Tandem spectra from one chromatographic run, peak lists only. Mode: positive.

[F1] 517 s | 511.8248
mz: [511.820, 508.572, 508.398, 498.788, 494.407, 474.813, 472.768, 391.209, 377.732, 353.235, 302.094, 282.183, 258.144, 226.951, 175.948, 171.055, 158.965, 156.138]
intensity: [100, 16, 14, 20, 23, 16, 14, 14, 15, 14, 14, 19, 13, 21, 14, 14, 14, 13]

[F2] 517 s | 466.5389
mz: [466.533, 463.309, 463.276, 449.388, 421.351, 377.241, 342.303, 299.303, 252.004, 239.149, 233.160, 221.131, 169.160, 151.038, 141.125, 137.100, 133.088, 132.006]
intensity: [100, 9, 9, 22, 10, 9, 9, 8, 8, 18, 10, 8, 8, 8, 9, 9, 9, 8]

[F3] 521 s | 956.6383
mz: [956.629, 953.639, 952.654, 946.570, 896.900, 891.224, 875.768, 845.627, 810.775, 608.841, 553.420, 515.016, 431.161, 337.669, 321.121, 258.167]
intensity: [100, 6, 7, 6, 7, 7, 7, 5, 7, 7, 6, 6, 6, 6, 8, 6]

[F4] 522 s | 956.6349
mz: [956.626, 953.736, 885.471, 877.430, 837.200, 826.948, 777.139, 751.459, 738.072, 690.839, 571.039, 551.162, 498.898, 492.175, 450.828, 430.936, 348.985, 292.144]
intensity: [100, 9, 7, 9, 8, 8, 8, 7, 8, 7, 7, 7, 8, 8, 7, 7, 7, 8]

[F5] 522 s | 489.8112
mz: [489.808, 487.358, 487.292, 486.800, 479.817, 461.303, 455.276, 442.308, 436.223, 357.155, 356.899, 343.328, 283.180, 261.262, 229.055, 226.944, 152.148, 148.093]
intensity: [100, 19, 9, 12, 8, 8, 9, 9, 9, 8, 8, 10, 10, 9, 8, 8, 13, 9]

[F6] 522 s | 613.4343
mz: [611.296, 610.925, 578.348, 558.229, 534.237, 466.890, 447.404, 400.092, 389.185, 341.207, 331.177, 313.328, 263.124, 249.131, 226.967, 221.099, 217.052, 109.105]
intensity: [65, 100, 83, 62, 57, 60, 62, 65, 71, 57, 70, 70, 78, 62, 62, 60, 73, 65]

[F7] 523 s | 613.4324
mz: [613.428, 611.885, 611.428, 609.549, 597.770, 571.116, 501.392, 491.765, 480.101, 438.196, 421.156, 367.920, 339.933, 338.892, 337.852, 253.884, 226.952, 122.098]
intensity: [100, 13, 11, 10, 10, 13, 11, 11, 9, 11, 10, 9, 11, 10, 9, 10, 15, 11]

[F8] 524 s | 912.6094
mz: [912.606, 910.635, 909.725, 909.648, 842.575, 767.622, 723.489, 659.819, 569.106, 555.239, 419.231, 385.176, 318.254, 236.126, 230.920, 226.949, 172.111, 158.966]
intensity: [100, 23, 8, 22, 9, 10, 9, 8, 8, 8, 8, 9, 9, 8, 11, 9, 9, 10]

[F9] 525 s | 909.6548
mz: [906.672, 837.595, 733.382, 636.876, 518.862, 430.917, 407.213, 386.172, 301.217, 300.975, 288.925, 256.963, 233.154, 226.948, 202.063, 201.167, 200.163, 158.963]
intensity: [59, 43, 45, 43, 41, 67, 47, 45, 51, 48, 41, 40, 47, 74, 45, 43, 100, 41]

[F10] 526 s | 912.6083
mz: [912.600, 910.645, 909.641, 870.401, 854.877, 788.409, 778.910, 760.356, 652.839, 571.253, 430.918, 404.911, 371.102, 274.122, 243.937, 226.952, 201.167, 200.160]
intensity: [100, 3, 20, 3, 3, 3, 3, 3, 3, 3, 3, 3, 3, 3, 3, 6, 3, 5]

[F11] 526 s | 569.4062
mz: [569.400, 567.872, 567.284, 566.402, 552.494, 539.087, 527.273, 521.240, 357.844, 349.204, 301.211, 288.922, 251.105, 226.948, 142.940]
intensity: [100, 6, 6, 6, 8, 7, 7, 7, 8, 12, 5, 7, 7, 11, 8]

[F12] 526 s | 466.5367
mz: [466.535, 464.794, 463.345, 457.078, 437.167, 432.300, 413.242, 401.165, 369.241, 341.262, 336.661, 262.926, 239.142, 226.952, 185.049, 183.210, 181.000, 167.104]
intensity: [100, 7, 9, 8, 7, 7, 10, 7, 8, 10, 8, 7, 7, 7, 6, 8, 10, 7]

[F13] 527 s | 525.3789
mz: [525.376, 523.604, 523.501, 523.396, 523.266, 522.599, 505.339, 499.042, 490.945, 490.303, 489.811, 455.314, 388.860, 288.922, 276.926, 272.884, 158.958, 142.937]
intensity: [100, 4, 3, 3, 3, 6, 3, 3, 3, 3, 5, 3, 3, 4, 3, 3, 3, 3]

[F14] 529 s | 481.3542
mz: [481.348, 479.334, 428.251, 346.888, 346.154, 245.068, 137.056, 135.053]
intensity: [100, 5, 6, 6, 7, 6, 8, 6]

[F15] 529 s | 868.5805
mz: [868.575, 841.120, 797.768, 796.958, 748.506, 726.463, 584.397, 564.780, 559.636, 501.339, 495.280, 371.160, 326.914, 226.950, 226.892, 213.106, 200.953, 200.168]
intensity: [100, 5, 5, 5, 8, 5, 7, 5, 5, 5, 5, 5, 6, 8, 5, 6, 5, 5]

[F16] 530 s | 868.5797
mz: [868.573, 866.517, 865.619, 865.371, 832.738, 831.550, 583.869, 563.371, 498.918, 372.887, 362.926, 306.284, 301.220, 226.952, 209.138, 201.173, 200.953, 166.202]
intensity: [100, 2, 2, 2, 2, 2, 2, 2, 2, 2, 2, 2, 2, 9, 2, 2, 2, 2]

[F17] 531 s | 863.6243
mz: [863.619, 861.550, 849.399, 837.523, 780.511, 773.853, 577.888, 517.037, 386.184, 243.939, 234.094, 226.953, 214.194, 201.174, 200.164, 158.971, 139.025, 133.062]
intensity: [64, 26, 24, 21, 26, 21, 22, 22, 25, 40, 30, 39, 21, 33, 100, 26, 25, 22]

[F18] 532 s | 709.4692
mz: [709.469, 707.453, 667.431, 645.497, 644.239, 575.117, 571.388, 561.379, 437.188, 433.248, 430.936, 427.316, 385.191, 269.221, 251.127, 226.951, 194.081, 178.168]
intensity: [100, 6, 7, 6, 7, 6, 7, 7, 6, 7, 7, 7, 6, 6, 7, 6, 7, 8]

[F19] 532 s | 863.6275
mz: [863.619, 860.577, 791.384, 755.113, 559.316, 520.273, 513.238, 472.172, 435.201, 411.706, 362.914, 340.219, 320.858, 289.000, 280.897, 226.950, 220.930, 107.973]
intensity: [77, 70, 77, 70, 74, 81, 79, 68, 96, 79, 75, 79, 86, 77, 95, 72, 84, 100]

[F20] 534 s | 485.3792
mz: [483.000, 482.952, 482.560, 482.519, 475.703, 443.305, 420.189, 389.220, 387.157, 372.921, 369.253, 347.900, 331.927, 288.913, 227.257, 173.156, 159.134, 115.077]
intensity: [63, 84, 63, 100, 77, 90, 58, 87, 61, 95, 74, 82, 56, 55, 73, 63, 63, 82]

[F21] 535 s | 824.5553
mz: [824.548, 822.534, 821.528, 820.573, 743.468, 736.612, 619.379, 594.834, 486.149, 409.210, 377.237, 309.279, 301.206, 226.949, 220.930, 200.961, 200.165, 158.968]
intensity: [100, 3, 3, 4, 3, 3, 3, 3, 3, 3, 3, 3, 3, 3, 3, 3, 5, 3]

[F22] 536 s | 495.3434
mz: [493.367, 493.315, 493.248, 492.320, 484.339, 437.195, 434.512, 426.275, 420.755, 400.051, 398.230, 381.792, 381.310, 333.305, 333.102, 290.130, 220.935, 95.905]
intensity: [55, 72, 58, 51, 70, 52, 54, 55, 60, 57, 52, 52, 67, 52, 73, 53, 100, 49]

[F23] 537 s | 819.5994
mz: [819.593, 803.097, 802.578, 796.923, 749.991, 655.377, 593.365, 552.367, 525.377, 508.577, 362.939, 226.955, 205.118, 205.001, 201.167, 200.163, 156.146, 144.098]
intensity: [33, 18, 36, 18, 20, 21, 18, 21, 18, 22, 24, 36, 22, 18, 27, 100, 20, 18]

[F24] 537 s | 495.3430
mz: [495.338, 492.404, 487.045, 457.277, 429.338, 418.770, 411.189, 385.171, 382.308, 381.294, 373.875, 294.942, 288.935, 257.151, 226.951, 220.933, 184.029, 91.057]
intensity: [100, 9, 9, 8, 8, 8, 11, 7, 10, 10, 10, 7, 9, 8, 15, 8, 8, 8]

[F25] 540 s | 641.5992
mz: [639.427, 604.039, 578.266, 566.791, 497.390, 334.302, 333.295, 332.293, 288.929, 242.130, 218.812, 211.208, 197.151, 175.150, 168.052, 145.973, 132.989, 87.072]
intensity: [10, 7, 7, 8, 7, 8, 25, 100, 8, 8, 10, 7, 7, 7, 8, 8, 7, 8]

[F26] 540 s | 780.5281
mz: [780.522, 778.582, 778.535, 777.156, 776.549, 750.499, 646.402, 575.795, 470.314, 469.344, 467.535, 424.352, 423.344, 339.368, 265.087, 226.951, 201.161, 158.968]
intensity: [100, 2, 2, 1, 1, 1, 1, 1, 1, 1, 1, 1, 3, 2, 1, 2, 1, 2]

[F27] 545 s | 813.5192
mz: [813.509, 779.437, 681.331, 662.509, 619.359, 535.322, 455.283, 412.332, 394.210, 360.884, 359.166, 336.839, 335.227, 299.131, 200.958, 158.960, 153.163, 115.073]
intensity: [100, 10, 9, 16, 10, 16, 9, 9, 9, 10, 10, 10, 10, 9, 10, 9, 11, 9]

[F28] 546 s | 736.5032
mz: [736.496, 734.429, 733.562, 725.556, 584.259, 584.100, 566.887, 467.272, 440.297, 379.917, 329.179, 301.158, 267.184, 257.119, 226.950, 201.179, 174.960, 144.098]
intensity: [100, 1, 2, 1, 1, 1, 1, 1, 1, 1, 1, 1, 1, 1, 2, 1, 1, 1]

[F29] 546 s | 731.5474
mz: [731.540, 729.480, 728.495, 714.518, 713.625, 524.275, 423.379, 422.364, 320.868, 314.989, 271.151, 235.091, 201.170, 200.164, 157.142, 156.135, 143.085, 60.034]
intensity: [65, 16, 14, 20, 16, 17, 29, 23, 15, 16, 14, 16, 17, 100, 17, 15, 15, 16]

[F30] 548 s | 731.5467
mz: [729.469, 713.343, 699.449, 679.769, 677.685, 674.472, 564.150, 559.033, 529.418, 524.824, 447.909, 422.358, 422.243, 333.204, 288.936, 273.186, 193.118, 151.114]
intensity: [60, 63, 69, 61, 61, 61, 69, 61, 82, 66, 66, 100, 84, 66, 70, 67, 69, 70]

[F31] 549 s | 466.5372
mz: [466.532, 465.012, 464.360, 464.301, 463.394, 451.347, 438.257, 393.290, 286.986, 273.933, 271.324, 242.286, 239.142, 236.242, 195.122, 180.122, 156.180, 135.055]
intensity: [100, 7, 6, 5, 13, 5, 7, 7, 7, 5, 6, 13, 5, 9, 6, 8, 6, 6]

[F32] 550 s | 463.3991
mz: [463.401, 461.281, 461.175, 422.312, 421.372, 420.143, 419.413, 393.894, 351.711, 313.302, 239.151, 221.149, 215.127, 179.111, 177.112, 170.080, 140.077, 133.084]
intensity: [100, 34, 31, 25, 26, 31, 29, 25, 26, 32, 57, 25, 34, 25, 33, 29, 25, 25]

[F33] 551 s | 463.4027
mz: [463.397, 419.371, 395.219, 385.226, 351.293, 335.259, 269.288, 247.084, 241.155, 240.284, 240.150, 239.149, 221.137, 215.185, 214.255, 177.111, 154.083, 133.087]
intensity: [100, 17, 16, 28, 19, 16, 16, 16, 16, 19, 23, 57, 18, 20, 19, 49, 17, 34]

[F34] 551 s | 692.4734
mz: [692.470, 688.525, 672.462, 618.384, 603.833, 556.833, 521.276, 418.884, 385.230, 335.249, 310.046, 293.172, 278.156, 226.953, 205.160, 200.155, 188.085, 158.965]
intensity: [100, 2, 3, 3, 3, 2, 3, 2, 7, 3, 3, 3, 3, 5, 3, 3, 3, 4]

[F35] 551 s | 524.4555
mz: [522.595, 522.384, 522.089, 508.426, 507.420, 503.238, 389.884, 387.169, 342.951, 310.309, 278.896, 276.201, 275.216, 258.189, 227.089, 221.167, 177.075, 133.088]
intensity: [100, 42, 27, 32, 21, 17, 17, 18, 23, 17, 17, 19, 16, 24, 22, 17, 19, 37]

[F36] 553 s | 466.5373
mz: [466.533, 464.394, 463.301, 459.753, 385.167, 366.051, 335.135, 332.307, 326.881, 313.310, 252.045, 240.155, 239.156, 215.045, 207.040, 182.075, 170.184, 133.082]
intensity: [100, 6, 5, 6, 6, 5, 5, 7, 6, 10, 6, 6, 8, 6, 6, 7, 5, 5]

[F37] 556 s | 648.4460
mz: [648.444, 646.786, 646.471, 646.440, 646.311, 629.928, 619.250, 595.077, 593.806, 578.361, 546.694, 545.908, 442.885, 428.781, 371.151, 207.138, 204.153, 158.965]
intensity: [100, 5, 7, 6, 5, 6, 4, 5, 5, 5, 5, 5, 5, 4, 5, 5, 5, 9]

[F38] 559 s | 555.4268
mz: [555.424, 553.356, 552.606, 552.304, 551.386, 546.025, 532.846, 532.334, 525.361, 524.362, 519.347, 470.953, 429.825, 347.210, 285.926, 239.163, 186.122, 173.093]
intensity: [100, 13, 7, 9, 8, 7, 10, 15, 8, 22, 9, 8, 7, 9, 9, 9, 9, 9]

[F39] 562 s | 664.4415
mz: [664.439, 662.863, 662.455, 662.442, 661.448, 628.386, 584.311, 582.172, 567.895, 518.843, 506.346, 381.237, 321.867, 227.957, 226.951, 199.059, 158.962, 151.141]
intensity: [100, 11, 24, 18, 21, 11, 10, 9, 9, 11, 10, 12, 10, 9, 18, 9, 10, 10]

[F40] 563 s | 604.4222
mz: [604.416, 602.428, 601.431, 586.271, 583.345, 540.334, 494.566, 489.244, 466.894, 443.347, 431.270, 362.919, 313.278, 263.131, 226.954, 202.173, 200.954, 175.951]
intensity: [100, 4, 10, 5, 4, 4, 4, 3, 5, 3, 4, 4, 3, 3, 4, 4, 4, 3]

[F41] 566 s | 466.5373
mz: [466.533, 464.446, 464.416, 464.303, 441.157, 441.036, 424.179, 397.100, 381.462, 377.098, 356.091, 301.310, 269.809, 262.916, 242.284, 221.146, 158.111, 156.138]
intensity: [100, 3, 4, 3, 3, 3, 3, 3, 3, 3, 3, 3, 3, 3, 3, 3, 3, 3]

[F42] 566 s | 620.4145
mz: [620.412, 618.467, 618.421, 617.942, 612.839, 606.506, 509.736, 409.919, 392.809, 362.943, 319.358, 313.269, 291.253, 283.193, 246.997, 226.945, 161.115, 107.085]
intensity: [100, 12, 11, 11, 8, 7, 8, 7, 7, 9, 9, 7, 7, 10, 7, 9, 9, 9]

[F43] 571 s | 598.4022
mz: [598.397, 596.425, 595.925, 595.883, 595.373, 533.836, 500.220, 461.765, 430.918, 391.280, 312.324, 285.075, 277.147, 263.121, 226.951, 200.947, 179.125, 158.965]
intensity: [100, 12, 15, 6, 7, 6, 6, 6, 11, 5, 8, 5, 6, 6, 5, 5, 5, 9]

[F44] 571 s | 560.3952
mz: [560.389, 558.558, 558.411, 557.393, 529.207, 494.119, 452.384, 447.972, 432.912, 404.242, 326.194, 287.196, 277.224, 242.133, 220.931, 204.133, 182.080, 158.104]
intensity: [100, 7, 9, 8, 7, 8, 8, 9, 7, 7, 7, 8, 7, 7, 8, 8, 8, 7]

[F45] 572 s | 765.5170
mz: [765.512, 763.505, 744.683, 730.469, 728.491, 702.843, 585.491, 512.291, 511.295, 498.906, 430.918, 424.899, 362.922, 288.921, 258.858, 235.204, 226.950, 220.930]
intensity: [100, 22, 7, 7, 6, 9, 6, 7, 8, 8, 11, 6, 9, 11, 6, 6, 21, 6]

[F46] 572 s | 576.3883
mz: [576.381, 574.282, 573.912, 573.524, 573.397, 564.401, 540.353, 521.863, 440.861, 379.925, 371.171, 365.191, 325.228, 315.159, 308.905, 249.144, 164.911, 158.966]
intensity: [100, 9, 7, 7, 21, 7, 8, 9, 9, 7, 10, 7, 7, 7, 7, 8, 7, 7]

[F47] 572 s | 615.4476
mz: [615.445, 613.380, 611.934, 584.345, 582.889, 578.530, 576.875, 547.286, 546.765, 426.050, 410.952, 400.857, 336.241, 335.216, 298.278, 226.954, 119.084, 105.067]
intensity: [100, 7, 5, 7, 5, 5, 6, 6, 5, 5, 6, 5, 6, 5, 5, 6, 5, 5]

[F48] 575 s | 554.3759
mz: [554.373, 552.339, 551.899, 543.878, 543.380, 541.329, 524.353, 521.472, 509.238, 415.876, 377.207, 351.211, 312.145, 242.130, 232.192, 214.153, 185.134, 177.122]
intensity: [100, 7, 6, 6, 6, 5, 6, 6, 5, 5, 5, 7, 5, 5, 5, 7, 6, 7]

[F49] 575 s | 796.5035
mz: [796.497, 793.537, 733.500, 729.791, 607.438, 582.360, 581.359, 549.425, 535.171, 508.255, 453.168, 362.917, 360.876, 303.095, 252.883, 217.146, 216.134, 158.964]
intensity: [100, 11, 8, 9, 8, 8, 16, 8, 7, 11, 9, 9, 7, 8, 10, 10, 8, 7]

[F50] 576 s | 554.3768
mz: [554.372, 552.404, 551.633, 551.357, 543.878, 543.385, 529.001, 514.122, 512.192, 488.126, 463.747, 301.216, 255.144, 231.189, 226.956, 218.917, 188.106, 158.973]
intensity: [100, 8, 3, 4, 3, 3, 3, 3, 3, 3, 3, 3, 3, 3, 4, 3, 4, 3]

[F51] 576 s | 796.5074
mz: [796.500, 794.535, 793.382, 786.442, 763.507, 608.376, 607.383, 593.045, 582.446, 582.380, 581.365, 494.938, 469.559, 430.898, 415.717, 409.158, 230.923, 158.960]
intensity: [100, 6, 6, 7, 7, 9, 20, 6, 7, 8, 17, 6, 6, 6, 7, 6, 6, 11]

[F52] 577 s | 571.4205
mz: [571.414, 569.409, 568.444, 568.345, 562.166, 507.179, 506.354, 505.258, 451.301, 298.174, 287.155, 284.121, 262.927, 244.150, 227.200, 226.950, 207.169, 186.888]
intensity: [100, 7, 7, 7, 8, 7, 7, 7, 8, 8, 9, 7, 8, 8, 8, 7, 7, 7]

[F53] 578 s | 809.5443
mz: [809.536, 807.517, 807.074, 806.689, 745.747, 669.334, 608.468, 534.877, 519.275, 503.859, 343.176, 288.939, 270.120, 269.966, 249.153, 226.952, 172.139, 158.962]
intensity: [100, 8, 4, 5, 4, 5, 5, 4, 4, 5, 5, 4, 5, 5, 5, 12, 5, 10]

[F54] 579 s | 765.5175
mz: [765.511, 763.495, 688.859, 623.751, 587.495, 566.885, 512.287, 511.289, 496.293, 495.292, 492.888, 430.910, 362.928, 349.271, 311.255, 262.930, 226.951, 158.972]
intensity: [100, 24, 3, 3, 3, 3, 3, 4, 4, 11, 3, 4, 3, 3, 4, 3, 8, 3]

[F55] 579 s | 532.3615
mz: [532.359, 530.825, 530.423, 530.394, 529.399, 529.281, 488.751, 465.223, 452.414, 430.904, 395.721, 394.199, 352.802, 299.169, 185.070, 153.168, 133.094, 115.111]
intensity: [100, 11, 16, 22, 17, 12, 10, 10, 10, 17, 13, 12, 10, 10, 11, 10, 13, 13]

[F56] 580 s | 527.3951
mz: [527.392, 525.280, 524.856, 524.360, 521.855, 521.363, 466.395, 427.934, 414.270, 395.236, 343.206, 330.858, 320.863, 253.216, 251.051, 210.116, 188.104, 158.961]
intensity: [100, 18, 17, 20, 11, 8, 8, 10, 11, 15, 9, 10, 18, 12, 9, 10, 13, 9]

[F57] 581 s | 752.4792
mz: [752.476, 750.527, 749.526, 711.377, 710.382, 709.379, 564.350, 563.353, 537.339, 423.315, 413.278, 387.244, 298.921, 226.955, 218.145, 216.142, 179.128, 158.964]
intensity: [100, 4, 4, 15, 7, 25, 5, 5, 10, 5, 4, 4, 4, 7, 4, 6, 4, 4]

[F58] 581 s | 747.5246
mz: [747.517, 745.464, 711.370, 710.380, 709.375, 608.881, 563.353, 537.340, 469.309, 448.878, 390.120, 367.297, 312.261, 277.221, 273.210, 216.140, 135.120, 51.035]
intensity: [28, 19, 21, 29, 100, 17, 36, 20, 17, 16, 19, 23, 17, 17, 19, 56, 21, 21]

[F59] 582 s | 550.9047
mz: [549.349, 548.861, 548.823, 545.305, 543.902, 528.338, 504.234, 482.222, 372.898, 293.189, 276.158, 266.827, 251.149, 243.174, 214.156, 158.965, 157.097, 142.940]
intensity: [95, 69, 100, 73, 75, 78, 78, 77, 77, 72, 69, 69, 77, 72, 100, 81, 69, 69]

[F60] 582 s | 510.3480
mz: [510.346, 508.582, 507.962, 507.556, 507.367, 499.859, 499.478, 488.197, 429.330, 373.215, 368.278, 330.851, 279.209, 261.133, 243.938, 226.218, 221.134, 142.940]
intensity: [100, 36, 3, 3, 4, 3, 3, 3, 3, 4, 3, 3, 3, 3, 3, 3, 3, 3]

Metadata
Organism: Cyanobacteria
MS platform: maXis
Preparation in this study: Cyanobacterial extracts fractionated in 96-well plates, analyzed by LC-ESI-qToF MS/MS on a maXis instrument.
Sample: method: LC-ESI-qToF MS/MS, maXis
Title: Cyanobacteria
